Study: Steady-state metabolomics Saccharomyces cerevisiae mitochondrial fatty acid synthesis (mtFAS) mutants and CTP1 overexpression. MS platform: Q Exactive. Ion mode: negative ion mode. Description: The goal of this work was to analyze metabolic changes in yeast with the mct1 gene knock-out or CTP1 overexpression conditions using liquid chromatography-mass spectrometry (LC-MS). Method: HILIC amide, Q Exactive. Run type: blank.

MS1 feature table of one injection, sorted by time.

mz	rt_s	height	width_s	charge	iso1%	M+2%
291.111	126	3.2e6	2	-	-	-
276.100	126	3.2e6	2	-	-	-
191.058	126	3.2e6	9	-	-	-
253.084	126	3.1e6	2	-	-	-
227.069	126	3.1e6	1	-	-	-
230.105	126	3.0e6	8	-	-	-
235.074	126	3.0e6	2	-	-	-
240.089	126	2.8e6	2	-	-	-
176.083	126	2.8e6	2	-	-	-
214.110	126	2.8e6	6	-	-	-
119.037	126	2.7e6	2	-	-	-
213.078	126	2.7e6	3	-	-	-
257.115	126	2.7e6	2	-	-	-
279.111	126	2.6e6	2	-	-	-
263.105	126	2.6e6	2	-	-	-
253.121	126	2.6e6	3	-	-	-
149.083	126	2.6e6	2	-	-	-
176.094	126	2.6e6	3	-	-	-
293.127	126	2.6e6	2	-	-	-
203.058	126	2.5e6	5	-	-	-
131.062	126	2.5e6	2	-	-	-
242.105	126	2.5e6	9	-	-	-
267.100	126	2.5e6	2	-	-	-
151.063	126	2.5e6	1	-	-	-
226.110	126	2.5e6	3	-	-	-
215.105	126	2.5e6	4	-	-	-
123.068	126	2.5e6	4	-	-	-
239.069	126	2.5e6	7	-	-	-
154.041	126	2.4e6	2	-	-	-
305.127	126	2.4e6	2	-	-	-
262.084	126	2.4e6	3	-	-	-
129.046	126	2.4e6	7	-	-	-
176.058	126	2.3e6	9	-	-	-
241.121	126	2.3e6	2	-	-	-
177.042	126	2.3e6	2	-	-	-
268.095	126	2.3e6	1	-	-	-
209.058	126	2.3e6	1	-	-	-
187.099	126	2.2e6	4	-	-	-
254.116	126	2.2e6	2	-	-	-
270.111	126	2.2e6	2	-	-	-
317.127	126	2.1e6	2	-	-	-
119.049	126	2.1e6	7	-	-	-
294.111	126	2.1e6	3	-	-	-
215.094	126	2.1e6	2	-	-	-
238.073	126	2.0e6	1	-	-	-
93.046	126	2.0e6	5	-	-	-
218.068	126	1.9e6	7	-	-	-
224.058	126	1.9e6	1	-	-	-
151.052	126	1.9e6	4	-	-	-
106.047	126	1.9e6	4	-	-	-
175.099	126	1.9e6	7	-	-	-
179.058	126	1.8e6	10	-	-	-
244.084	126	1.8e6	2	-	-	-
236.094	126	1.8e6	3	-	-	-
296.126	126	1.8e6	3	-	-	-
194.047	126	1.8e6	3	-	-	-
268.131	126	1.7e6	2	-	-	-
199.099	126	1.7e6	6	-	-	-
303.111	126	1.7e6	3	-	-	-
232.084	126	1.7e6	2	-	-	-
211.063	126	1.7e6	2	-	-	-
209.083	126	1.6e6	3	-	-	-
277.095	126	1.6e6	2	-	-	-
185.071	126	1.6e6	6	-	-	-
319.142	126	1.6e6	3	-	-	-
122.073	126	1.6e6	9	-	-	-
265.084	126	1.6e6	2	-	-	-
202.110	126	1.6e6	7	-	-	-
180.078	126	1.5e6	9	-	-	-
279.100	126	1.5e6	2	-	-	-
306.111	126	1.5e6	3	-	-	-
335.137	126	1.4e6	2	-	-	-
206.047	126	1.4e6	2	-	-	-
229.121	126	1.4e6	3	-	-	-
163.052	126	1.4e6	2	-	-	-
217.084	126	1.4e6	2	-	-	-
216.053	126	1.4e6	2	-	-	-
160.088	126	1.4e6	9	-	-	-
137.083	126	1.3e6	5	-	-	-
137.047	126	1.3e6	9	-	-	-
231.100	126	1.3e6	4	-	-	-
247.074	126	1.3e6	4	-	-	-
190.110	126	1.3e6	3	-	-	-
242.116	126	1.3e6	3	-	-	-
254.105	126	1.3e6	3	-	-	-
143.049	126	1.3e6	7	-	-	-
134.047	126	1.3e6	3	-	-	-
149.055	126	1.3e6	6	-	-	-
164.058	126	1.3e6	2	-	-	-
267.111	126	1.2e6	2	-	-	-
265.095	126	1.2e6	3	-	-	-
189.089	126	1.2e6	2	-	-	-
320.137	126	1.2e6	3	-	-	-
242.068	126	1.2e6	2	-	-	-
224.069	126	1.2e6	8	-	-	-
278.079	126	1.2e6	2	-	-	-
106.037	126	1.2e6	1	-	-	-
228.053	126	1.1e6	2	-	-	-
220.063	126	1.1e6	3	-	-	-
178.073	126	1.1e6	4	-	-	-
